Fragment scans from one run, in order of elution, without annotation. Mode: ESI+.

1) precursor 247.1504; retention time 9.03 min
80.943 ... 73
83.057 ... 91
107.959 ... 85
122.058 ... 94
124.079 ... 999
125.081 ... 94
148.073 ... 155
162.097 ... 116
164.100 ... 79
165.100 ... 295
181.965 ... 134
199.971 ... 122
206.125 ... 131
247.150 ... 329

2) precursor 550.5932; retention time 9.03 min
80.950 ... 7
184.873 ... 7
185.874 ... 6
190.890 ... 6
216.909 ... 8
226.939 ... 5
241.008 ... 6
296.307 ... 11
298.329 ... 140
299.329 ... 22
300.326 ... 7
547.304 ... 6
548.567 ... 6
550.594 ... 999

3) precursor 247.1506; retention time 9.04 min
80.938 ... 61
83.054 ... 104
103.933 ... 45
107.949 ... 55
124.078 ... 999
125.081 ... 106
135.964 ... 45
148.051 ... 121
148.077 ... 55
181.960 ... 80
189.111 ... 47
206.121 ... 45
245.151 ... 49
247.147 ... 59

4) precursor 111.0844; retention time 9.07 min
87.997 ... 63
95.061 ... 55
97.003 ... 726
97.111 ... 84
98.002 ... 378
106.007 ... 275
107.008 ... 157
109.012 ... 79
111.084 ... 999

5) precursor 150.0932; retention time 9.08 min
93.035 ... 122
109.143 ... 77
110.070 ... 114
116.959 ... 155
124.079 ... 106
133.063 ... 130
136.089 ... 94
147.082 ... 73
150.093 ... 999

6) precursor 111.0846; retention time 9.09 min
78.992 ... 98
82.060 ... 41
87.999 ... 220
88.997 ... 107
97.003 ... 424
98.004 ... 45
98.998 ... 68
104.944 ... 43
106.007 ... 370
107.005 ... 113
111.085 ... 999

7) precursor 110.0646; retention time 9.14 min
83.057 ... 41
93.041 ... 56
97.004 ... 144
106.007 ... 191
107.004 ... 39
110.064 ... 999

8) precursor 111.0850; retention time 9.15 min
87.998 ... 215
97.002 ... 269
98.000 ... 60
106.008 ... 326
111.085 ... 999

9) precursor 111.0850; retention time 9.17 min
79.992 ... 89
88.000 ... 220
92.995 ... 117
96.061 ... 50
97.004 ... 305
97.989 ... 92
106.008 ... 453
107.009 ... 71
109.013 ... 128
111.085 ... 999

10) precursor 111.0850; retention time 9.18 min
78.994 ... 33
87.996 ... 60
88.103 ... 25
88.998 ... 35
97.004 ... 242
98.002 ... 25
100.911 ... 35
105.889 ... 17
105.915 ... 33
106.007 ... 206
106.078 ... 18
107.008 ... 39
111.084 ... 999

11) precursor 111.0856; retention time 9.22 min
88.000 ... 87
88.998 ... 33
97.003 ... 293
98.001 ... 76
106.010 ... 150
111.086 ... 999

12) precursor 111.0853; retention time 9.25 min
87.997 ... 88
88.054 ... 19
88.085 ... 16
97.005 ... 180
98.003 ... 59
106.010 ... 137
108.007 ... 47
111.085 ... 999

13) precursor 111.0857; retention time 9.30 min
83.056 ... 43
87.997 ... 40
88.061 ... 46
88.998 ... 52
97.005 ... 302
106.008 ... 187
107.008 ... 93
108.897 ... 31
109.013 ... 41
111.085 ... 999

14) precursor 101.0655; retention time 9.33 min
88.997 ... 88
101.066 ... 999

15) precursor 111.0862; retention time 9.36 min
87.000 ... 75
88.000 ... 103
92.996 ... 92
97.004 ... 594
97.106 ... 89
106.010 ... 242
111.085 ... 999

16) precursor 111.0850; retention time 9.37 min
88.003 ... 138
97.004 ... 147
97.050 ... 17
106.009 ... 204
107.007 ... 49
108.877 ... 20
111.086 ... 999

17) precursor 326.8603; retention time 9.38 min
90.973 ... 999
121.074 ... 82
150.925 ... 86
158.954 ... 175
200.847 ... 136
215.880 ... 82
236.895 ... 101
261.892 ... 109
265.873 ... 93
267.107 ... 136
279.921 ... 105
281.901 ... 128
284.129 ... 113
284.936 ... 97

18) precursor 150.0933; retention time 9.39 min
84.048 ... 77
92.045 ... 81
106.045 ... 112
109.067 ... 54
110.058 ... 95
110.076 ... 112
133.069 ... 203
150.095 ... 999

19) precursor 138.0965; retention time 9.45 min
82.060 ... 66
83.063 ... 91
96.043 ... 107
110.084 ... 76
111.051 ... 113
138.096 ... 999

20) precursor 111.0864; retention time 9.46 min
97.005 ... 162
98.993 ... 32
106.009 ... 223
107.009 ... 37
111.086 ... 999

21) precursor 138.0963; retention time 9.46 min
80.045 ... 55
80.945 ... 103
98.053 ... 78
121.057 ... 39
122.046 ... 96
122.077 ... 85
138.096 ... 999

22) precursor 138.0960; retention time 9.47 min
96.051 ... 108
96.076 ... 184
97.057 ... 85
110.064 ... 69
120.067 ... 85
121.067 ... 200
123.097 ... 73
138.096 ... 999

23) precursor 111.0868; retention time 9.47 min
97.005 ... 211
97.996 ... 51
106.012 ... 42
111.087 ... 999

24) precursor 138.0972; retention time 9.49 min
80.045 ... 40
80.945 ... 34
81.067 ... 47
96.079 ... 42
97.075 ... 40
110.056 ... 34
120.074 ... 44
121.073 ... 34
122.077 ... 67
138.095 ... 999

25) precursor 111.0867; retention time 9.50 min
88.013 ... 51
95.063 ... 51
97.004 ... 122
98.004 ... 90
101.004 ... 65
102.949 ... 60
106.011 ... 212
107.009 ... 42
109.016 ... 37
111.088 ... 999

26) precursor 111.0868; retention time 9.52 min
87.997 ... 19
89.001 ... 36
94.043 ... 24
97.005 ... 187
106.010 ... 77
111.088 ... 999

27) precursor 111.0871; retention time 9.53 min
87.998 ... 94
97.005 ... 251
98.003 ... 123
106.009 ... 155
109.017 ... 62
111.088 ... 999

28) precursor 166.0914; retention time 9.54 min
83.056 ... 93
124.082 ... 999
125.069 ... 197
148.081 ... 78
149.068 ... 32
150.099 ... 38
166.092 ... 913

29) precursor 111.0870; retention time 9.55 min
88.003 ... 61
96.990 ... 54
97.006 ... 76
107.003 ... 63
111.088 ... 999

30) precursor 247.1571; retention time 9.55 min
80.946 ... 147
124.082 ... 999
125.065 ... 78
126.090 ... 110
134.955 ... 61
144.071 ... 81
145.062 ... 61
160.072 ... 95
162.900 ... 110
165.105 ... 87
189.094 ... 78
205.099 ... 72
221.109 ... 64
247.159 ... 141

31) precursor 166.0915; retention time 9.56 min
83.055 ... 87
96.078 ... 28
107.057 ... 46
120.074 ... 26
123.085 ... 28
124.057 ... 50
124.083 ... 778
125.068 ... 79
125.084 ... 154
126.063 ... 41
137.100 ... 54
148.084 ... 63
151.109 ... 44
166.091 ... 999

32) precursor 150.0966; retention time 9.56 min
80.923 ... 70
80.945 ... 199
82.943 ... 148
109.072 ... 105
110.071 ... 172
120.976 ... 47
123.086 ... 187
150.097 ... 999

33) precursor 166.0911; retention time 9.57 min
80.942 ... 28
83.056 ... 40
84.041 ... 89
97.072 ... 66
107.056 ... 34
108.039 ... 34
123.082 ... 69
124.042 ... 47
124.083 ... 797
125.064 ... 89
148.078 ... 54
149.078 ... 30
150.084 ... 36
166.091 ... 999

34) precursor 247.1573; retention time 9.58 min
80.946 ... 144
95.054 ... 81
124.081 ... 999
148.081 ... 63
155.081 ... 63
172.975 ... 89
173.066 ... 65
176.078 ... 58
199.967 ... 68
203.121 ... 65
207.133 ... 47
214.858 ... 39
232.116 ... 37
233.084 ... 37

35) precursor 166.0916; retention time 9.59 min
79.052 ... 35
80.938 ... 36
83.057 ... 114
84.044 ... 73
107.054 ... 44
111.085 ... 35
124.059 ... 32
124.081 ... 999
125.073 ... 94
126.099 ... 35
136.094 ... 38
148.086 ... 47
166.093 ... 707

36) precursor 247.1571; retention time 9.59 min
80.949 ... 200
107.058 ... 114
119.055 ... 70
124.081 ... 999
125.066 ... 63
148.066 ... 114
149.113 ... 92
186.960 ... 67
188.095 ... 67
189.089 ... 70
189.108 ... 187
205.127 ... 67
218.099 ... 73
233.099 ... 63

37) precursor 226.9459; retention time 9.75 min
90.974 ... 999
101.061 ... 137
115.960 ... 92
117.976 ... 142
148.092 ... 124
148.961 ... 133
158.958 ... 220
161.964 ... 160
177.075 ... 87
184.171 ... 101
184.214 ... 96
184.993 ... 174
185.077 ... 119
225.211 ... 92

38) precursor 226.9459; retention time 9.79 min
80.061 ... 101
90.976 ... 999
96.042 ... 89
132.962 ... 124
133.966 ... 109
148.078 ... 97
158.965 ... 136
159.089 ... 124
181.089 ... 155
184.975 ... 132
185.114 ... 124
199.067 ... 132
208.104 ... 93
211.094 ... 136

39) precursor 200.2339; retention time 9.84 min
107.066 ... 110
109.094 ... 77
118.062 ... 74
128.142 ... 161
130.061 ... 71
132.988 ... 71
143.059 ... 74
159.041 ... 64
159.069 ... 87
160.082 ... 77
173.084 ... 74
183.113 ... 71
185.080 ... 68
200.237 ... 999

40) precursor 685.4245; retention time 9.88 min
665.446 ... 8
685.424 ... 999

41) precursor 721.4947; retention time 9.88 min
327.074 ... 80
383.135 ... 33
439.190 ... 37
495.263 ... 100
552.320 ... 35
607.371 ... 57
608.389 ... 34
663.448 ... 156
664.439 ... 60
685.424 ... 999
686.429 ... 183

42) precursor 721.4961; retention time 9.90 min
327.076 ... 102
439.194 ... 63
495.255 ... 105
496.262 ... 69
663.447 ... 141
664.448 ... 50
685.425 ... 999
686.429 ... 162
721.491 ... 49

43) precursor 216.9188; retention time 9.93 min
80.947 ... 999
82.945 ... 271
84.089 ... 129
90.976 ... 338
133.077 ... 93
134.077 ... 120
136.080 ... 111
158.084 ... 107
160.086 ... 186
177.109 ... 93
177.136 ... 120
189.136 ... 102
190.132 ... 98
215.139 ... 151

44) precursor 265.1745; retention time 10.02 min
107.057 ... 66
124.086 ... 250
125.066 ... 63
125.082 ... 50
142.095 ... 98
148.085 ... 572
165.112 ... 539
166.099 ... 83
167.121 ... 40
189.120 ... 34
206.138 ... 679
207.123 ... 999
208.125 ... 113
265.173 ... 101

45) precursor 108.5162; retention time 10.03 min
78.998 ... 170
83.047 ... 138
87.003 ... 999
88.005 ... 208
95.010 ... 77
96.008 ... 618
97.009 ... 512
98.010 ... 183
100.009 ... 83
104.014 ... 122
105.015 ... 83
105.072 ... 93
106.014 ... 563
107.008 ... 86

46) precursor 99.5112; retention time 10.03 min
87.002 ... 63
88.004 ... 259
96.009 ... 31
97.008 ... 999
98.006 ... 191

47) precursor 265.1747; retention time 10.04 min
83.057 ... 76
84.080 ... 111
124.088 ... 366
125.084 ... 56
142.101 ... 52
148.085 ... 287
165.111 ... 408
166.090 ... 153
192.962 ... 54
206.113 ... 56
206.140 ... 667
207.122 ... 999
208.125 ... 201
260.885 ... 54

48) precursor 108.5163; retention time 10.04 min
86.005 ... 71
87.003 ... 709
88.002 ... 84
95.008 ... 77
96.009 ... 999
97.009 ... 191
98.013 ... 106
105.013 ... 87
106.013 ... 199

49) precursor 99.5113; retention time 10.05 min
87.003 ... 102
88.004 ... 258
96.009 ... 134
97.008 ... 999
98.006 ... 142

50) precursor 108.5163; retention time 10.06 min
77.998 ... 60
86.006 ... 95
87.003 ... 886
95.010 ... 101
96.008 ... 999
97.005 ... 54
98.013 ... 31
99.011 ... 38
105.015 ... 35
106.012 ... 35

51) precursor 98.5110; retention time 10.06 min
74.937 ... 30
77.999 ... 54
78.998 ... 43
86.004 ... 39
87.004 ... 939
88.004 ... 126
88.953 ... 40
90.947 ... 85
96.009 ... 999
96.053 ... 38
97.008 ... 573

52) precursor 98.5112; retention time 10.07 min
86.004 ... 34
87.003 ... 946
88.002 ... 62
90.947 ... 41
95.010 ... 63
96.008 ... 999
97.009 ... 279

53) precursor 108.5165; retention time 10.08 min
77.996 ... 58
86.006 ... 100
87.003 ... 999
88.004 ... 33
95.010 ... 92
96.008 ... 879
98.018 ... 38
105.012 ... 49
106.014 ... 33
106.033 ... 31

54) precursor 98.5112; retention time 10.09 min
77.998 ... 34
86.006 ... 54
87.003 ... 873
95.010 ... 77
96.009 ... 999
97.008 ... 97

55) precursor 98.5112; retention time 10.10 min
77.999 ... 56
86.006 ... 44
87.004 ... 896
90.947 ... 78
95.011 ... 38
96.008 ... 999
97.008 ... 90

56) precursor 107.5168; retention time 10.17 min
77.014 ... 65
85.006 ... 62
85.090 ... 89
86.005 ... 751
87.006 ... 397
89.944 ... 84
90.948 ... 65
95.012 ... 999
96.011 ... 165
97.031 ... 62
97.995 ... 49
99.944 ... 46
104.013 ... 103
104.034 ... 35

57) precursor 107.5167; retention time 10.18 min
77.001 ... 101
86.006 ... 999
87.005 ... 572
88.933 ... 90
89.928 ... 90
95.011 ... 611
95.088 ... 45
96.007 ... 649
97.010 ... 121
97.954 ... 69
104.016 ... 215
105.019 ... 83

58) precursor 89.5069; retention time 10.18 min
87.004 ... 999

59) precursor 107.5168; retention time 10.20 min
77.000 ... 71
79.053 ... 80
86.006 ... 999
87.005 ... 445
89.041 ... 80
95.012 ... 687
96.010 ... 359
97.010 ... 118
98.016 ... 71
98.986 ... 56
104.015 ... 328
104.033 ... 84
105.013 ... 204
105.942 ... 37

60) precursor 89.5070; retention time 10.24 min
77.999 ... 50
86.005 ... 45
87.004 ... 999

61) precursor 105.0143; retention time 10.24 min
77.038 ... 326
79.056 ... 754
90.016 ... 571
90.954 ... 428
103.055 ... 999

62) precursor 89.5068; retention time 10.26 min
77.999 ... 40
87.004 ... 999

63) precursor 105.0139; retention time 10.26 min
77.043 ... 514
79.054 ... 799
84.960 ... 685
88.932 ... 400
90.019 ... 343
97.084 ... 742
103.055 ... 999

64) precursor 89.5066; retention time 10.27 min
77.998 ... 49
87.004 ... 999

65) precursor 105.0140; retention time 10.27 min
77.039 ... 728
78.045 ... 247
79.040 ... 210
79.053 ... 999
88.929 ... 333
94.003 ... 382
103.055 ... 666

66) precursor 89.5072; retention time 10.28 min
77.998 ... 55
86.006 ... 37
87.004 ... 999

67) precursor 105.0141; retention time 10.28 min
77.040 ... 340
79.052 ... 772
103.054 ... 999

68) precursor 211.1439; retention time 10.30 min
84.959 ... 86
86.093 ... 167
103.957 ... 56
114.093 ... 100
138.124 ... 88
142.971 ... 50
150.938 ... 52
151.945 ... 77
154.071 ... 142
167.958 ... 54
170.909 ... 48
183.136 ... 48
184.161 ... 48
211.146 ... 999

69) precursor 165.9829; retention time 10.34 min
84.959 ... 999
90.947 ... 68
101.936 ... 71
102.969 ... 174
110.971 ... 73
120.081 ... 82
120.949 ... 73
125.984 ... 180
131.971 ... 90
137.963 ... 65
140.093 ... 68
142.964 ... 128
143.060 ... 84
154.005 ... 71

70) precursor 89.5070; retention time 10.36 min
77.998 ... 41
86.008 ... 49
87.004 ... 999

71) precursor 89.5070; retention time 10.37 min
77.998 ... 70
86.007 ... 43
87.004 ... 999

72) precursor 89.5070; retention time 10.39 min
77.999 ... 51
87.004 ... 999

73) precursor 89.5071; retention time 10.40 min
86.006 ... 55
87.004 ... 999

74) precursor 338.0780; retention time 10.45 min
169.094 ... 126
234.755 ... 118
239.042 ... 141
267.042 ... 179
269.063 ... 145
271.862 ... 164
295.926 ... 118
296.845 ... 164
299.039 ... 149
303.112 ... 294
306.843 ... 118
313.354 ... 168
315.062 ... 999
331.117 ... 145

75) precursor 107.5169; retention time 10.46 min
77.002 ... 96
86.006 ... 941
87.004 ... 246
88.023 ... 88
88.931 ... 181
90.946 ... 104
95.011 ... 999
96.009 ... 127
97.028 ... 88
98.006 ... 173
99.015 ... 135

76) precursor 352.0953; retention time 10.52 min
110.090 ... 125
153.065 ... 134
197.001 ... 156
267.033 ... 143
269.042 ... 134
281.815 ... 151
283.072 ... 255
293.015 ... 147
299.073 ... 203
311.061 ... 251
327.076 ... 143
329.079 ... 999
331.101 ... 143
331.888 ... 130

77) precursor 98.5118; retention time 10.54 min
80.970 ... 40
87.004 ... 670
88.005 ... 68
95.014 ... 68
96.009 ... 999

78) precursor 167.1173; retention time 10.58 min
84.960 ... 999
88.949 ... 91
90.947 ... 98
102.966 ... 264
109.067 ... 98
122.963 ... 120
124.087 ... 496
125.962 ... 123
141.101 ... 222
144.003 ... 134
144.968 ... 130
149.108 ... 91
161.974 ... 95
167.121 ... 528

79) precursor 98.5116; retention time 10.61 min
86.003 ... 50
87.004 ... 896
90.948 ... 94
96.009 ... 999

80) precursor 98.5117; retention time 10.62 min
77.994 ... 43
86.981 ... 55
87.003 ... 858
90.008 ... 44
90.947 ... 68
95.011 ... 122
95.113 ... 46
96.009 ... 999
96.990 ... 44

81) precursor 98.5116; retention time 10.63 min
77.990 ... 42
86.005 ... 86
87.003 ... 999
90.948 ... 42
93.962 ... 38
95.012 ... 43
96.009 ... 786
96.135 ... 49
97.009 ... 41

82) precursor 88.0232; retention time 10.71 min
82.036 ... 461
86.003 ... 999

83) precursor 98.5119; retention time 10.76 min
83.083 ... 43
87.005 ... 734
96.009 ... 999

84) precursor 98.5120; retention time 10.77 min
77.998 ... 122
87.005 ... 999
89.939 ... 63
89.960 ... 70
90.947 ... 94
96.010 ... 926
96.101 ... 136

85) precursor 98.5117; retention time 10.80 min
87.004 ... 444
90.000 ... 111
90.948 ... 108
96.008 ... 999
96.080 ... 80
97.007 ... 77

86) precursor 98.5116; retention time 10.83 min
87.004 ... 639
90.947 ... 107
95.011 ... 110
96.009 ... 999
96.988 ... 83

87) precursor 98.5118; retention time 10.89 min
78.002 ... 66
87.004 ... 279
88.007 ... 57
89.965 ... 57
90.945 ... 86
96.008 ... 999

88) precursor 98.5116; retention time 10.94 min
87.004 ... 470
89.942 ... 111
89.976 ... 102
96.009 ... 999

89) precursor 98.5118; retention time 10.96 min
77.998 ... 105
87.002 ... 999
88.952 ... 84
95.008 ... 118
96.008 ... 772
97.008 ... 50

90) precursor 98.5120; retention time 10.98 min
86.979 ... 119
87.004 ... 999
90.948 ... 72
96.009 ... 996
97.011 ... 172

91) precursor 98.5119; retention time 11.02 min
87.004 ... 363
90.952 ... 105
96.010 ... 999

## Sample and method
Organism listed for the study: Escherichia coli
Mass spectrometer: maXis 4G
Study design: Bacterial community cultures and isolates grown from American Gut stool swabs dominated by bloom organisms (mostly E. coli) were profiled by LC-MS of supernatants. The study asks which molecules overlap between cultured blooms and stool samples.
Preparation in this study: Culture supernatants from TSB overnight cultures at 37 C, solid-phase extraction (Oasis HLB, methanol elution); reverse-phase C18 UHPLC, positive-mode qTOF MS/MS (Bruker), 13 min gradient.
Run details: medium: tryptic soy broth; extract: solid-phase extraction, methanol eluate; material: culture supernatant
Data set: AMG Bloom Attack
Accession: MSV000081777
